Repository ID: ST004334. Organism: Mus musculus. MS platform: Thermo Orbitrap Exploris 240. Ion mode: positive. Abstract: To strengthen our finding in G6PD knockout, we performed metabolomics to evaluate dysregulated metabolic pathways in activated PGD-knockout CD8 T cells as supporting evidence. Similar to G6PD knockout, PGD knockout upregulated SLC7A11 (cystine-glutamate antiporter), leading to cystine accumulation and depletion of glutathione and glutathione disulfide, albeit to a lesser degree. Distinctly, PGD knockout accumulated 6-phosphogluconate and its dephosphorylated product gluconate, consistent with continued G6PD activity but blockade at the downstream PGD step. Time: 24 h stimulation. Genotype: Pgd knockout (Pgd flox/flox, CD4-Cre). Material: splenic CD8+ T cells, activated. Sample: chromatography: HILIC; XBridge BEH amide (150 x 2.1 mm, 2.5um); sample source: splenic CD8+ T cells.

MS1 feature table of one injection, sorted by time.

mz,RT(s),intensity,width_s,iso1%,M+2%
450.322,171,1.7e5,4,-,-
690.508,171,1.6e5,4,-,-
846.602,171,1.6e5,5,-,-
809.539,171,1.5e5,5,-,-
502.294,171,1.5e5,4,-,-
738.544,171,1.4e5,7,-,-
378.194,171,1.1e5,6,-,-
272.113,171,1.1e5,13,-,-
702.509,171,1.1e5,4,-,-
586.234,171,1.1e5,15,-,-
864.649,172,3.7e5,19,51,-
518.322,172,2.0e5,6,-,-
284.179,172,1.6e5,12,-,-
189.058,172,1.4e5,11,-,-
203.085,172,1.3e5,39,-,-
729.591,172,1.2e5,5,-,-
364.142,172,1.1e5,10,-,-
134.117,172,1.0e5,22,-,-
177.112,173,1.8e5,21,-,-
346.131,173,8.9e4,11,-,-
162.009,173,8.1e4,5,-,-
133.086,173,4.9e5,48,-,-
337.143,173,1.5e5,26,-,-
266.105,173,9.2e4,19,-,-
174.160,174,1.2e5,7,-,-
190.144,174,1.0e5,27,-,-
261.131,174,7.2e4,5,-,-
340.357,174,6.7e4,10,-,-
270.279,174,6.6e4,11,-,-
223.045,175,1.0e5,7,-,-
449.338,175,6.3e4,5,-,-
186.058,175,6.2e4,4,-,-
344.262,175,6.2e4,7,-,-
484.190,176,1.2e5,25,-,-
290.123,176,8.9e4,65,-,-
860.549,176,5.6e4,7,-,-
628.195,176,4.7e4,6,-,-
204.105,177,1.2e5,13,-,-
273.091,177,1.1e5,16,-,-
297.083,177,7.9e4,11,-,-
338.341,177,6.8e4,10,-,-
463.131,177,6.5e4,10,-,-
298.310,178,8.8e4,12,-,-
387.181,178,7.4e4,14,-,-
532.355,178,7.2e4,8,-,-
430.244,178,6.9e4,10,-,-
526.432,178,5.7e4,12,-,-
424.363,178,5.6e4,10,-,-
708.514,179,2.1e5,8,47,-
239.093,179,1.2e5,14,-,-
300.216,179,1.0e5,12,-,-
784.546,179,1.0e5,8,-,-
217.107,179,9.0e4,12,-,-
445.234,179,8.3e4,15,-,-
836.300,179,5.8e4,7,-,-
890.662,179,5.7e4,14,-,-
394.353,179,5.5e4,8,-,-
169.122,179,5.3e4,18,-,-
512.416,179,5.2e4,8,-,-
193.143,179,4.9e4,23,-,-
816.554,179,4.8e4,7,-,-
210.196,180,4.7e5,6,-,-
573.238,180,4.3e5,8,33,-
380.164,180,2.8e5,7,21,-
185.165,180,2.8e5,6,-,-
182.165,180,2.3e5,6,-,-
196.181,180,2.2e5,5,-,-
183.149,180,2.1e5,6,-,-
488.301,180,2.0e5,9,31,-
125.107,180,1.8e5,6,-,-
227.660,180,1.7e5,15,-,-
840.644,180,1.6e5,19,-,-
784.564,180,1.5e5,6,-,-
737.581,180,1.2e5,19,-,-
382.216,180,1.2e5,7,-,-
143.118,180,1.2e5,5,-,-
436.342,180,1.1e5,7,-,-
514.317,180,1.1e5,13,-,-
167.154,180,8.2e4,4,-,-
309.149,180,8.0e4,14,-,-
159.149,180,7.7e4,4,-,-
184.181,180,6.7e4,6,-,-
409.235,180,6.2e4,13,-,-
758.525,180,5.8e4,9,-,-
710.553,180,5.5e4,6,-,-
280.249,180,5.4e4,8,-,-
339.149,180,4.7e4,14,-,-
517.331,180,4.6e4,6,-,-
761.544,180,4.6e4,9,-,-
354.185,181,3.0e5,8,26,-
284.331,181,1.9e5,15,-,-
239.140,181,9.6e4,8,-,-
210.112,181,7.7e4,13,-,-
866.663,181,7.5e4,13,-,-
230.175,181,7.3e4,15,-,-
215.175,181,6.7e4,21,-,-
227.128,181,6.5e4,17,-,-
468.390,181,6.2e4,15,-,-
772.620,181,4.5e4,9,-,-
306.291,182,1.8e5,10,-,-
